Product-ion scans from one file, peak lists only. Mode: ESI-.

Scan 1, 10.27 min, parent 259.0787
>33%: 213.0354
8-33%: 231.0844
<8%: 195.9832

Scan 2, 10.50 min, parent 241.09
>33%: 173.0254

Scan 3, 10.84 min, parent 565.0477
>33%: 323.0591
8-33%: 428.8845
<8%: 390.9118

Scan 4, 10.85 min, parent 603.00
>33%: 323.1616, 466.7524, 518.7469
8-33%: 428.8234, 441.0896, 483.1519, 560.0421, 585.0906
<8%: 534.7835

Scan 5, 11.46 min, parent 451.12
>33%: 415.2185

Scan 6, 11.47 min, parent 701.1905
>33%: 665.2933
8-33%: 666.2597

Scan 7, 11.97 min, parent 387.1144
>33%: 341.2308

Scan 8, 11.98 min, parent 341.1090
>33%: 178.9991
8-33%: 112.8918, 118.9507, 130.9160, 143.0032, 160.9528
<8%: 100.9122, 149.0489, 280.8471

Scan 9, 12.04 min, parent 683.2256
>33%: 341.2001

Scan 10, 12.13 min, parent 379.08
>33%: 341.1865, 342.1481
8-33%: 217.0284, 343.1998

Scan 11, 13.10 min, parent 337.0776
>33%: 277.0877
<8%: 149.0811

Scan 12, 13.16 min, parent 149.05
>33%: 130.9116
8-33%: 88.9014, 102.9941
<8%: 58.9415, 74.9038

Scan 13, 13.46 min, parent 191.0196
>33%: 110.8885
8-33%: 172.8918

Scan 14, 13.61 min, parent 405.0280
>33%: 190.9824
8-33%: 301.0694, 387.0661
<8%: 196.9666

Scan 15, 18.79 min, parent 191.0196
>33%: 110.8865
8-33%: 172.9572

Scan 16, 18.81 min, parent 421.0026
>33%: 190.9342
8-33%: 403.0204

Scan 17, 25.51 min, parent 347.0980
>33%: 301.0745

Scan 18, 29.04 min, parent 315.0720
>33%: 153.0175
<8%: 108.8778

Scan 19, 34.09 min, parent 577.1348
>33%: 407.1332, 425.1384, 451.1727
8-33%: 287.2096, 289.0895, 408.2617, 426.1462, 559.1769
<8%: 290.1453, 299.0588, 452.2756

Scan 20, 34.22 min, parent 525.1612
>33%: 167.0474, 363.0991
8-33%: 195.0869
<8%: 165.0845, 209.0256, 315.0115, 435.0084, 465.1271, 479.2417, 507.2809

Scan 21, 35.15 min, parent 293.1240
>33%: 130.9762
8-33%: 131.9912
<8%: 100.8961, 112.9324, 172.9414

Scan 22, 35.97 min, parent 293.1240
>33%: 130.9655
<8%: 88.9489, 112.9565, 118.9410, 173.0006

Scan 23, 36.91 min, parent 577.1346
>33%: 407.1698, 425.1155
8-33%: 289.1113, 408.2739, 426.2277, 451.1687
<8%: 287.1004, 299.0748, 452.1971, 559.2111

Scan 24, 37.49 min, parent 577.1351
>33%: 407.1743, 425.1681
8-33%: 289.1911, 408.2932, 426.1740, 451.2005, 559.1745
<8%: 287.1526, 299.1058, 452.2453

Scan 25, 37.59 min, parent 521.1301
>33%: 359.1828
8-33%: 475.3068

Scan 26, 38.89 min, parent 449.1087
>33%: 269.1054, 287.1167
8-33%: 259.1273, 288.1965
<8%: 260.2142, 270.1295, 431.1527

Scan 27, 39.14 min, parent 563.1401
>33%: 443.1984, 473.2264
8-33%: 353.1227, 383.1874, 444.2364, 474.2383, 503.1844, 545.1841
<8%: 354.1599, 384.1906, 455.2090, 485.1591, 504.2288, 546.3310

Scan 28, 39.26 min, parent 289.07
>33%: 205.0932, 245.0617
8-33%: 179.0540
<8%: 203.1211, 231.0688, 247.0664, 271.1210

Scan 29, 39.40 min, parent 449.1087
>33%: 259.0999, 269.0927, 287.1648
8-33%: 403.3498, 431.2365
<8%: 421.2594

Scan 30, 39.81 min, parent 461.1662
>33%: 415.1516

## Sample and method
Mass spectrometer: LTQ-FT
